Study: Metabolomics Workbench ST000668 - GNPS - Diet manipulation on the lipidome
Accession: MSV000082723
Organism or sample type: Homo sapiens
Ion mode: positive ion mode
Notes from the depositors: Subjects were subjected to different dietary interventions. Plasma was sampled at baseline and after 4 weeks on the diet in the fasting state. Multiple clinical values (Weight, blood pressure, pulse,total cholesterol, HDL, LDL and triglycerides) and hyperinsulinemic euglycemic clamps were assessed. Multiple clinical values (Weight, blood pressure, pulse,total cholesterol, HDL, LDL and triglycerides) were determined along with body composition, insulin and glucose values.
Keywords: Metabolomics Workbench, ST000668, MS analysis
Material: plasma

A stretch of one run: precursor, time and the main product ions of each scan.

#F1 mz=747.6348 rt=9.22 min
{"masses": [59.0629, 184.0732, 343.2230, 344.2257, 367.2251, 369.3510, 370.3534, 411.3484, 437.3606, 438.3616, 439.3729, 465.3973, 493.4225, 521.4557, 576.5063, 577.5204, 710.6227, 712.5680, 717.6360, 735.5648, 735.6415, 747.6363], "heights": [292, 15, 14, 14, 40, 106, 119, 17, 22, 13, 15, 13, 13, 20, 16, 13, 107, 725, 27, 371, 403, 999]}

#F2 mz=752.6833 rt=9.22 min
{"masses": [59.0627, 88.1129, 367.2226, 369.3501, 370.3539, 437.3623, 521.4559, 523.4698, 672.5752, 710.2656, 710.6276, 712.5670, 712.6667, 717.6298, 735.5646, 735.6427, 747.6354, 752.6744], "heights": [37, 88, 22, 50, 41, 18, 14, 13, 16, 10, 83, 385, 10, 12, 346, 240, 999, 255]}

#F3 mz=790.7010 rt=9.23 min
{"masses": [102.1277, 184.0720, 369.3498, 370.3527, 521.4534, 523.4702, 549.4840, 577.5200, 710.6160, 712.5644, 721.4711, 735.5642, 735.6427, 745.6151, 747.6350, 752.5346, 752.6442, 752.6823, 763.6298, 780.5479, 780.6884, 790.7032], "heights": [190, 84, 34, 58, 73, 73, 374, 263, 60, 518, 60, 299, 245, 43, 999, 30, 78, 333, 31, 311, 618, 322]}

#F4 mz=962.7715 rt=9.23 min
{"masses": [261.2201, 549.4794, 573.4839, 575.5012, 577.5159, 599.5004, 601.5134, 625.5146, 712.5670, 735.6416, 747.6373, 780.5532, 780.7021, 790.6227, 790.6955, 829.7208, 837.7291, 855.7358, 864.7587, 890.7712, 927.7354, 962.7673], "heights": [70, 76, 277, 109, 247, 291, 207, 72, 73, 53, 167, 55, 72, 55, 88, 158, 58, 999, 213, 516, 275, 575]}

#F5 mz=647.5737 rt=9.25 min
{"masses": [119.0874, 121.1051, 133.0982, 135.1154, 145.1028, 148.1190, 149.1303, 161.1308, 163.0742, 163.1393, 173.1311, 175.1456, 189.1602, 230.1933, 279.2300, 360.3504, 367.3389, 369.3485, 371.3025, 371.3545, 371.3805, 647.5679], "heights": [26, 37, 35, 28, 28, 28, 21, 52, 50, 27, 29, 29, 24, 23, 73, 335, 53, 263, 22, 227, 44, 999]}

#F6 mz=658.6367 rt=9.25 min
{"masses": [135.1150, 147.1176, 161.1303, 163.1467, 175.1485, 201.1631, 203.1801, 217.1860, 235.2329, 279.2314, 331.2637, 360.3491, 367.3321, 369.3492, 371.3568, 477.4497, 535.4506, 640.6227, 645.5281, 647.4527, 647.5711, 647.6572], "heights": [27, 30, 22, 23, 30, 23, 31, 32, 27, 97, 24, 465, 38, 262, 182, 24, 32, 972, 21, 223, 999, 27]}

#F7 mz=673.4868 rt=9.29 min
{"masses": [147.1183, 149.1334, 161.1325, 175.1475, 201.1608, 203.1800, 215.1782, 229.1954, 243.2108, 257.2257, 259.2425, 287.2736, 304.2341, 358.3405, 360.3520, 361.3546, 369.3500, 370.3553, 371.3575, 638.6120, 641.6279, 659.5340], "heights": [34, 17, 45, 25, 16, 21, 20, 21, 33, 19, 25, 18, 20, 17, 84, 77, 999, 173, 148, 81, 912, 24]}

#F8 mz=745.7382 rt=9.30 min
{"masses": [88.1135, 147.1175, 161.1311, 175.1487, 184.0728, 233.2267, 243.2101, 279.2315, 280.2354, 360.3517, 361.3537, 367.3352, 368.3379, 369.3496, 370.3529, 640.6171, 641.6278, 648.5750, 665.5949, 683.5228, 683.6245, 745.7358], "heights": [86, 18, 26, 12, 13, 12, 25, 17, 14, 43, 53, 114, 158, 579, 846, 20, 999, 227, 15, 15, 189, 53]}

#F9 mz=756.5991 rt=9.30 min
{"masses": [184.0730, 189.1670, 355.2497, 360.3493, 361.3494, 367.3346, 368.3376, 369.3498, 370.3538, 373.2588, 397.2896, 640.6251, 641.6269, 648.5761, 683.6240, 687.5840, 696.5804, 745.5909, 745.6182, 745.7377, 745.7759, 756.6029], "heights": [59, 16, 55, 41, 57, 119, 159, 472, 725, 51, 16, 50, 999, 222, 274, 19, 165, 60, 43, 83, 30, 603]}

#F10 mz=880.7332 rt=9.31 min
{"masses": [184.0730, 370.3521, 463.3754, 465.3914, 491.4069, 519.4390, 545.4498, 547.4702, 549.4828, 573.4850, 575.5001, 577.5120, 603.5369, 641.6288, 680.6158, 696.5881, 702.6010, 745.6355, 756.5986, 762.6542, 806.5602, 806.6821], "heights": [385, 45, 44, 194, 162, 63, 49, 73, 192, 131, 552, 88, 65, 115, 179, 51, 57, 42, 118, 999, 427, 486]}

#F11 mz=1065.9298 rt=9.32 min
{"masses": [309.2208, 391.2832, 575.4992, 577.5157, 599.5025, 601.5143, 603.5278, 621.4880, 623.4987, 640.6270, 647.5015, 675.6627, 877.7185, 880.7101, 881.7500, 895.7329, 903.7372, 912.7576, 916.7924, 921.7448, 938.7714, 1065.9386], "heights": [62, 280, 430, 712, 130, 180, 86, 103, 35, 134, 57, 76, 89, 94, 515, 47, 999, 115, 202, 34, 949, 71]}

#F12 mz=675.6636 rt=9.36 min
{"masses": [360.3507, 638.5757, 640.6232, 641.9082, 642.2766, 658.6356, 675.6617], "heights": [464, 22, 999, 14, 33, 36, 190]}

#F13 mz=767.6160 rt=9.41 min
{"masses": [88.1125, 102.1282, 184.0721, 319.2236, 369.3499, 489.3867, 511.3725, 671.5725, 697.5892, 732.5491, 732.6212, 732.6919, 767.6111], "heights": [5, 5, 10, 7, 132, 6, 7, 28, 26, 49, 100, 17, 999]}

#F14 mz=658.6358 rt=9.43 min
{"masses": [279.2309, 360.3503, 367.3362, 369.3504, 640.6240, 647.4605, 647.5711, 658.6277], "heights": [27, 10, 101, 88, 999, 17, 304, 14]}

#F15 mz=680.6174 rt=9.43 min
{"masses": [277.2152, 295.2270, 367.3362, 369.3510, 607.3889, 640.6259, 647.5727, 662.6760, 663.4483, 663.5664, 678.4455, 680.6187], "heights": [21, 48, 9, 216, 6, 171, 53, 9, 16, 65, 6, 999]}

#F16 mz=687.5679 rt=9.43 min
{"masses": [277.2150, 295.2267, 301.2151, 319.2248, 369.3509, 640.6254, 647.5719, 662.6756, 663.4428, 663.5648, 680.6183, 687.5654], "heights": [12, 18, 14, 74, 235, 96, 27, 11, 13, 49, 999, 937]}

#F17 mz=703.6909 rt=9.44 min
{"masses": [184.0729, 301.2151, 319.2251, 369.3503, 640.6246, 647.5752, 663.5663, 680.6178, 687.5652, 703.6989], "heights": [16, 25, 83, 152, 42, 12, 28, 480, 999, 60]}

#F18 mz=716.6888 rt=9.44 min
{"masses": [59.0628, 183.1744, 211.2037, 239.2378, 369.3506, 370.3549, 439.3747, 453.3853, 467.4066, 495.4373, 523.4683, 551.4977, 640.6240, 680.6140, 687.5616, 703.5372, 703.5715, 703.6901, 712.5713, 712.6400, 716.6794], "heights": [22, 12, 20, 10, 28, 13, 522, 15, 701, 474, 358, 45, 14, 120, 308, 25, 28, 37, 118, 999, 41]}

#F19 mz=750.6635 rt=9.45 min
{"masses": [88.1136, 369.3507, 437.3602, 439.3748, 451.3754, 453.3899, 463.3758, 465.3890, 467.4062, 477.3912, 491.4070, 495.4368, 523.4683, 549.4828, 561.4822, 575.4988, 577.5161, 680.6149, 687.5632, 712.6388, 736.6436, 750.6656], "heights": [116, 37, 37, 78, 21, 73, 47, 24, 90, 43, 55, 61, 43, 28, 27, 53, 55, 19, 48, 160, 285, 999]}

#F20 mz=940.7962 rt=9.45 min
{"masses": [267.2103, 285.2197, 549.4854, 551.4983, 565.4796, 575.5009, 577.5157, 578.5175, 591.4951, 597.4810, 601.5119, 603.5322, 615.4937, 623.5004, 649.5153, 750.6638, 864.7566, 879.7385, 897.7418, 905.7526, 914.7736, 940.7880], "heights": [35, 113, 40, 60, 40, 51, 812, 35, 69, 97, 53, 508, 68, 223, 58, 163, 168, 871, 57, 999, 632, 946]}

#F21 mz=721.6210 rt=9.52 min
{"masses": [59.0631, 135.1156, 147.1162, 161.1301, 179.1422, 189.1663, 217.1924, 233.2246, 243.2068, 259.2378, 273.2552, 277.2147, 295.2227, 305.2453, 367.3319, 369.3495, 580.5517, 656.6281, 673.5851, 673.6647, 719.3545, 721.6157], "heights": [210, 6, 8, 14, 10, 7, 6, 8, 12, 12, 10, 22, 20, 24, 45, 256, 6, 8, 163, 6, 6, 999]}

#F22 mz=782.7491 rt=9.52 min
{"masses": [88.1133, 184.0726, 367.3347, 369.3497, 509.4183, 523.4686, 551.4988, 577.5117, 599.4969, 673.5871, 721.4722, 721.6174, 723.4856, 765.6516, 780.0632], "heights": [280, 383, 15, 99, 19, 129, 457, 12, 38, 84, 44, 999, 42, 19, 13]}

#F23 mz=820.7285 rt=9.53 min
{"masses": [88.1132, 184.0726, 509.4220, 509.4535, 523.4674, 551.4990, 575.4972, 599.4963, 673.5847, 721.6149, 723.4889, 782.5626, 782.7128, 820.7252], "heights": [10, 102, 11, 18, 59, 201, 13, 22, 12, 142, 27, 999, 509, 125]}

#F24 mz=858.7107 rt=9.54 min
{"masses": [88.1128, 184.0725, 313.2716, 509.4525, 523.4682, 547.4673, 549.4825, 551.4968, 573.4828, 575.4981, 585.4431, 599.4968, 601.5136, 627.5286, 721.6176, 782.5612, 782.7115, 820.6414, 820.7203, 823.6757, 841.6819, 858.7128], "heights": [22, 53, 22, 21, 31, 174, 270, 65, 19, 121, 17, 80, 46, 18, 43, 442, 229, 669, 196, 21, 89, 999]}

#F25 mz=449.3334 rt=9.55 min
{"masses": [59.0627, 59.0831, 301.1313, 301.1534, 413.2654, 413.2899], "heights": [999, 71, 36, 36, 953, 94]}

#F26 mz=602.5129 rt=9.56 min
{"masses": [88.1136, 307.1071, 363.1680, 413.2672, 449.3292, 475.2921, 478.3877, 492.3988, 492.4256, 602.5205], "heights": [83, 69, 122, 759, 136, 151, 999, 271, 99, 24]}

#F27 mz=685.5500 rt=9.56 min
{"masses": [147.1173, 161.1312, 189.1638, 229.1933, 233.2278, 259.2499, 271.2233, 301.1460, 317.2064, 327.0604, 363.1646, 369.3491, 413.2657, 478.3852, 492.3902, 492.4015, 602.5187, 609.3802, 639.5615, 656.5529, 656.5853, 685.5460], "heights": [46, 33, 33, 36, 37, 51, 39, 52, 96, 50, 91, 999, 532, 703, 66, 61, 88, 39, 91, 31, 180, 986]}

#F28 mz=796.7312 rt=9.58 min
{"masses": [88.1130, 102.1285, 184.0727, 185.0761, 369.3499, 413.2632, 478.3861, 537.4811, 685.5468, 717.5946, 753.6688, 756.1480, 758.2128, 758.5612, 760.5770, 760.6533, 796.7367], "heights": [22, 34, 402, 14, 18, 13, 13, 17, 76, 360, 80, 10, 11, 653, 999, 12, 90]}

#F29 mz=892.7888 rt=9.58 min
{"masses": [184.0728, 573.4815, 575.4976, 577.5109, 578.5193, 579.5256, 592.4958, 593.5034, 601.5121, 603.5287, 618.5099, 619.5169, 685.5504, 717.5911, 753.6656, 758.5618, 760.5768, 796.6403, 796.7286, 857.7516, 875.7476, 892.7830], "heights": [154, 33, 48, 84, 50, 96, 67, 63, 78, 35, 56, 81, 67, 278, 72, 584, 999, 493, 109, 216, 54, 837]}

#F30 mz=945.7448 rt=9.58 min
{"masses": [573.4817, 575.4968, 577.5115, 578.5174, 579.5228, 592.4977, 593.5016, 601.5129, 603.5309, 618.5128, 619.5135, 685.5443, 717.5931, 758.5624, 760.5758, 796.6368, 857.7446, 875.7519, 892.7022, 892.7805, 910.7793, 945.7397], "heights": [79, 58, 86, 63, 142, 55, 102, 92, 52, 78, 110, 56, 150, 362, 584, 300, 227, 62, 61, 727, 77, 999]}

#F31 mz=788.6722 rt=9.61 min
{"masses": [184.0724, 439.3759, 465.3918, 467.4065, 491.4051, 493.4217, 495.4402, 515.4072, 521.4553, 523.4703, 549.4849, 551.4972, 575.4976, 577.5148, 599.5032, 738.6565, 743.6116, 744.6149, 762.6277, 771.6464, 779.6769, 788.6664], "heights": [142, 43, 75, 92, 18, 61, 16, 31, 48, 20, 135, 18, 29, 51, 17, 217, 999, 37, 16, 20, 316, 927]}

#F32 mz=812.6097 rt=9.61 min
{"masses": [184.0724, 465.3913, 467.4064, 515.4061, 521.4512, 523.4733, 549.4857, 551.5004, 577.5159, 625.5087, 738.6554, 743.6119, 744.6210, 771.6392, 779.6796, 788.6077, 788.6685, 791.6606, 808.5780, 808.6348, 808.7209, 812.6132], "heights": [303, 50, 88, 43, 57, 61, 280, 233, 357, 32, 173, 648, 32, 43, 197, 423, 647, 48, 566, 78, 847, 999]}

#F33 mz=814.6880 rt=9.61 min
{"masses": [184.0725, 467.4076, 493.4217, 495.4336, 515.4077, 517.4205, 547.4703, 549.4843, 551.5001, 575.4968, 577.5140, 625.5114, 738.6514, 743.6106, 779.6758, 788.6065, 788.6666, 797.6580, 808.5684, 808.7194, 812.6104, 814.6833], "heights": [143, 27, 115, 24, 27, 29, 33, 49, 44, 29, 60, 30, 28, 121, 46, 64, 168, 43, 107, 195, 357, 999]}

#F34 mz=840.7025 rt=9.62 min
{"masses": [184.0724, 493.4221, 519.4376, 543.4384, 545.4517, 547.4680, 569.4517, 577.5151, 597.4839, 743.6108, 788.6039, 788.6597, 797.6547, 808.5693, 808.7239, 812.6115, 814.6177, 814.6811, 822.6501, 822.7381, 823.6741, 840.6968], "heights": [45, 96, 115, 63, 62, 61, 47, 42, 44, 69, 50, 94, 41, 43, 85, 192, 59, 795, 137, 109, 56, 999]}

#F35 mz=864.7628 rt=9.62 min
{"masses": [493.4221, 519.4357, 543.4343, 545.4514, 547.4666, 549.4800, 551.4978, 565.4774, 577.5145, 591.4942, 595.4693, 597.4805, 788.6747, 808.7215, 812.6078, 814.6811, 822.6520, 822.7499, 823.6674, 840.6971, 847.7252, 864.7560], "heights": [75, 125, 69, 95, 52, 52, 128, 201, 168, 335, 46, 52, 64, 56, 141, 598, 118, 102, 64, 999, 67, 941]}

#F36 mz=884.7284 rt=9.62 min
{"masses": [519.4360, 543.4373, 545.4515, 549.4822, 551.4973, 565.4780, 573.4849, 575.4986, 577.5131, 591.4926, 597.4876, 788.6651, 812.6189, 814.6848, 822.6519, 822.7376, 823.6734, 840.6945, 847.7346, 864.7535, 867.6978, 884.7343], "heights": [75, 58, 50, 55, 143, 258, 117, 150, 219, 367, 39, 42, 88, 268, 55, 52, 44, 604, 74, 999, 61, 493]}

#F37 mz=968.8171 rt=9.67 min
{"masses": [339.2713, 523.4692, 551.5045, 575.4987, 577.5145, 603.5272, 604.5356, 605.5428, 649.5157, 651.5295, 677.5486, 761.5817, 769.6266, 805.6915, 817.6830, 834.5889, 834.7225, 848.5784, 848.6706, 848.7551, 933.7809, 968.8159], "heights": [42, 290, 33, 139, 349, 131, 36, 86, 36, 152, 88, 90, 198, 143, 77, 138, 832, 32, 223, 339, 946, 999]}

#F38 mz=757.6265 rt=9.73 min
{"masses": [184.0725, 453.3911, 465.3912, 467.4069, 479.4067, 481.4211, 493.4218, 495.4386, 507.4362, 509.4510, 521.4535, 523.4711, 535.4675, 537.4858, 549.4813, 551.4976, 563.4992, 565.5164, 577.5134, 591.5313, 752.6712, 757.6246], "heights": [13, 204, 46, 63, 235, 58, 156, 34, 83, 39, 30, 13, 72, 41, 44, 35, 158, 11, 95, 22, 999, 865]}

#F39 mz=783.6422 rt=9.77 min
{"masses": [59.0623, 184.0726, 467.4042, 495.4383, 523.4692, 551.4988, 740.6686, 750.5516, 758.5637, 783.6405], "heights": [18, 301, 190, 203, 143, 77, 199, 18, 999, 498]}

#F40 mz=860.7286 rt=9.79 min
{"masses": [88.1125, 184.0718, 543.4358, 545.4534, 547.4673, 549.4822, 551.4986, 571.4662, 573.4814, 575.4988, 577.5125, 587.4592, 597.4813, 599.4953, 601.5128, 816.6970, 821.6569, 825.6851, 842.7154, 843.7018, 857.7186, 860.7270], "heights": [34, 32, 40, 204, 249, 321, 249, 104, 49, 47, 44, 22, 187, 74, 32, 42, 69, 143, 999, 98, 364, 750]}

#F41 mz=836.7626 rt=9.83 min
{"masses": [88.1137, 184.0728, 479.4050, 481.4186, 505.4245, 519.4410, 521.4534, 523.4681, 549.4854, 551.5005, 563.4686, 575.4994, 577.5166, 579.5244, 605.5433, 743.6141, 771.6429, 778.6846, 784.5776, 786.5957, 819.7007, 836.7618], "heights": [296, 72, 11, 6, 11, 6, 8, 7, 63, 12, 10, 7, 267, 5, 7, 7, 156, 108, 125, 282, 10, 999]}

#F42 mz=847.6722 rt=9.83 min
{"masses": [493.4178, 495.4362, 521.4524, 523.4705, 549.4852, 551.5043, 567.4317, 577.5155, 605.5381, 623.5031, 760.5759, 771.6434, 778.6845, 784.5727, 784.6368, 786.5922, 836.6028, 836.6772, 836.7607, 840.7011, 840.7715, 847.6714], "heights": [13, 57, 20, 15, 64, 19, 16, 248, 11, 13, 33, 68, 32, 37, 21, 141, 19, 44, 711, 258, 13, 999]}

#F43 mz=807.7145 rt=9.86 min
{"masses": [59.0626, 505.4197, 507.4362, 509.4507, 519.4341, 521.4489, 523.4658, 531.4379, 533.4512, 545.4527, 547.4668, 549.4807, 559.4655, 561.4796, 575.4971, 603.5272, 787.6781, 794.7078, 797.6562, 804.6996, 804.7753, 807.7120], "heights": [238, 49, 91, 57, 24, 26, 26, 46, 47, 50, 75, 23, 50, 31, 90, 46, 24, 79, 999, 596, 23, 855]}

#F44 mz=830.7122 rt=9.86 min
{"masses": [184.0722, 531.4350, 533.4510, 535.4653, 545.4482, 547.4702, 559.4681, 561.4806, 571.4666, 573.4810, 575.4969, 585.4792, 587.4979, 794.7100, 797.6549, 804.7007, 807.5672, 807.7104, 813.6912, 824.6713, 824.7529, 830.7140], "heights": [27, 34, 75, 90, 44, 35, 64, 26, 49, 39, 51, 34, 29, 30, 325, 183, 50, 457, 45, 577, 112, 999]}

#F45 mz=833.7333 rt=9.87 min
{"masses": [59.0628, 533.4522, 535.4664, 545.4519, 547.4686, 557.4512, 559.4650, 561.4805, 571.4677, 573.4828, 575.4976, 585.4860, 599.4995, 797.6525, 804.7007, 807.5606, 807.7078, 813.6921, 824.6699, 824.7629, 830.7137, 833.7261], "heights": [221, 92, 92, 50, 26, 24, 75, 32, 51, 42, 37, 32, 32, 195, 99, 31, 246, 49, 332, 38, 781, 999]}

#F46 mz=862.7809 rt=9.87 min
{"masses": [88.1135, 533.4520, 535.4686, 549.4821, 551.4989, 559.4664, 571.4656, 575.5004, 577.5134, 603.5304, 797.6501, 804.7075, 807.7118, 824.6735, 824.7552, 830.7122, 830.7773, 833.7274, 845.7157, 850.6804, 850.7745, 862.7742], "heights": [287, 17, 19, 30, 35, 12, 9, 111, 56, 72, 32, 21, 50, 63, 11, 159, 10, 330, 19, 52, 174, 999]}

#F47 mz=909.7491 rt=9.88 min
{"masses": [59.0627, 261.2210, 337.2708, 521.4473, 545.4520, 547.4655, 569.4484, 571.4669, 573.4808, 575.4976, 595.4648, 597.4813, 599.4990, 601.5134, 623.4957, 625.5122, 833.7130, 851.7034, 862.7724, 868.7300, 909.7524], "heights": [17, 12, 11, 17, 11, 76, 25, 153, 280, 37, 80, 136, 49, 11, 26, 15, 26, 126, 90, 999, 206]}

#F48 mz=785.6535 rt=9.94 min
{"masses": [184.0722, 211.2041, 239.2348, 453.3904, 467.4068, 481.4231, 495.4367, 509.4545, 523.4686, 537.4837, 551.5019, 565.5143, 754.6874, 785.6559], "heights": [47, 13, 10, 37, 104, 591, 427, 452, 108, 353, 87, 100, 999, 540]}

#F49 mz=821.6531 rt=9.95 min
{"masses": [263.2361, 519.4375, 521.4532, 522.4525, 523.4642, 524.4628, 545.4536, 546.4577, 547.4683, 548.4671, 549.4796, 550.4786, 573.4848, 575.4993, 576.4973, 577.5089, 578.5106, 601.5157, 603.5258, 801.6898, 804.6991, 818.7163], "heights": [32, 340, 999, 72, 209, 71, 555, 26, 563, 69, 100, 39, 504, 518, 59, 57, 36, 281, 41, 52, 34, 163]}

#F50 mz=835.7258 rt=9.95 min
{"masses": [519.4358, 521.4492, 522.4528, 523.4597, 524.4624, 545.4516, 546.4579, 547.4649, 548.4656, 549.4749, 550.4785, 573.4811, 575.4974, 576.4929, 577.5065, 578.5091, 601.5122, 804.6969, 818.7150, 821.6550, 821.7273, 835.7359], "heights": [52, 173, 100, 129, 69, 102, 33, 157, 69, 64, 40, 106, 146, 60, 59, 48, 62, 39, 49, 108, 999, 129]}

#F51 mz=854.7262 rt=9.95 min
{"masses": [237.2212, 261.2206, 263.2353, 285.2410, 311.2557, 337.2713, 521.4549, 545.4523, 547.4690, 549.4830, 571.4676, 573.4852, 575.4991, 599.5005, 601.5130, 603.5251, 809.6942, 827.7062, 844.7318], "heights": [15, 12, 28, 12, 17, 11, 19, 211, 999, 153, 85, 736, 34, 361, 156, 12, 27, 175, 702]}

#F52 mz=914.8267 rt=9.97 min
{"masses": [88.1136, 547.4684, 559.4682, 561.4853, 573.4808, 575.4991, 577.5126, 597.4796, 599.5002, 601.5155, 603.5303, 615.4966, 812.6179, 827.7037, 839.7057, 844.7349, 854.7079, 856.7310, 876.7011, 876.7902, 897.7480, 899.7031], "heights": [234, 43, 26, 21, 42, 30, 33, 26, 48, 62, 183, 16, 14, 15, 26, 70, 15, 289, 291, 116, 46, 999]}

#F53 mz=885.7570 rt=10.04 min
{"masses": [59.0629, 261.2202, 263.2354, 313.2704, 337.2735, 524.4722, 525.4680, 547.4686, 549.4853, 571.4677, 573.4840, 575.4982, 597.4824, 599.4981, 601.5131, 625.5086, 784.5757, 835.7100, 853.7208, 868.7198, 870.7458, 885.7565], "heights": [91, 20, 16, 7, 12, 8, 12, 21, 11, 132, 640, 331, 215, 401, 36, 19, 12, 29, 149, 10, 312, 999]}

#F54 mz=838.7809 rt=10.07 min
{"masses": [88.1138, 184.0722, 507.4365, 509.4526, 521.4514, 523.4654, 533.4532, 535.4707, 547.4655, 549.4858, 551.4978, 561.4827, 563.4991, 575.4944, 577.5099, 579.5328, 589.5140, 806.5622, 806.7153, 811.5996, 811.6693, 838.7772], "heights": [386, 26, 45, 66, 27, 17, 51, 37, 63, 54, 89, 62, 23, 25, 23, 22, 18, 17, 410, 64, 367, 999]}

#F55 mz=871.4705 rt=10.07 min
{"masses": [261.2204, 549.4818, 550.4863, 571.4666, 572.4711, 573.4838, 574.4865, 575.4991, 576.5015, 578.5177, 597.4839, 598.4877, 599.4991, 600.5023, 602.5163, 806.7150, 811.6702, 836.7140, 838.7748, 854.7249, 865.7931, 868.9580], "heights": [66, 42, 76, 88, 168, 567, 943, 496, 884, 58, 404, 839, 169, 379, 66, 63, 48, 113, 225, 999, 227, 69]}

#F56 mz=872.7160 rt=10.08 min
{"masses": [261.2208, 548.4713, 549.4800, 550.4844, 571.4669, 572.4709, 573.4827, 574.4872, 575.4940, 576.5025, 577.5060, 597.4820, 598.4878, 599.4932, 600.5020, 601.5084, 602.5178, 836.7130, 837.7146, 854.7239, 855.7288, 869.9655], "heights": [55, 44, 53, 82, 67, 149, 512, 986, 999, 878, 460, 275, 794, 640, 330, 248, 66, 45, 69, 297, 756, 45]}

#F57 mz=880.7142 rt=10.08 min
{"masses": [102.1284, 197.0803, 550.4874, 551.4945, 572.4752, 573.4803, 574.4855, 575.4926, 576.5016, 577.5041, 597.4832, 598.4861, 599.4902, 600.5011, 601.5081, 603.5227, 837.7166, 855.7250, 863.6865, 871.7484, 872.7547, 880.7118], "heights": [25, 68, 14, 15, 27, 88, 194, 260, 154, 158, 31, 141, 198, 54, 78, 18, 24, 190, 37, 31, 999, 251]}

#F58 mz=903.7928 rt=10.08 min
{"masses": [88.1135, 245.2231, 261.2195, 263.2363, 337.2735, 339.2863, 549.4844, 550.4894, 551.4901, 573.4821, 575.4991, 597.4826, 599.4979, 601.5138, 603.5287, 623.4952, 625.5128, 651.5240, 861.7219, 879.7349, 896.7609, 903.8041], "heights": [16, 11, 17, 20, 24, 13, 16, 22, 23, 49, 37, 391, 999, 401, 11, 35, 58, 14, 35, 312, 979, 68]}

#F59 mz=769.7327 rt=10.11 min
{"masses": [211.2047, 239.2362, 467.4068, 468.4103, 495.4383, 496.4422, 523.4695, 524.4730, 551.5003, 552.5042, 579.5301, 580.5350, 767.2458], "heights": [15, 18, 132, 117, 999, 948, 538, 614, 310, 383, 71, 97, 15]}

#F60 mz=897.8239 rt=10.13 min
{"masses": [550.4866, 573.4803, 574.4883, 575.4995, 576.5031, 597.4846, 598.4872, 599.4990, 600.5036, 601.5155, 602.5179, 623.4988, 624.5023, 625.5130, 626.5182, 652.5327, 832.7306, 852.7062, 862.7276, 875.7036, 880.7413, 894.8973], "heights": [24, 40, 57, 125, 197, 117, 240, 211, 461, 121, 259, 40, 106, 30, 62, 20, 127, 169, 42, 999, 465, 29]}
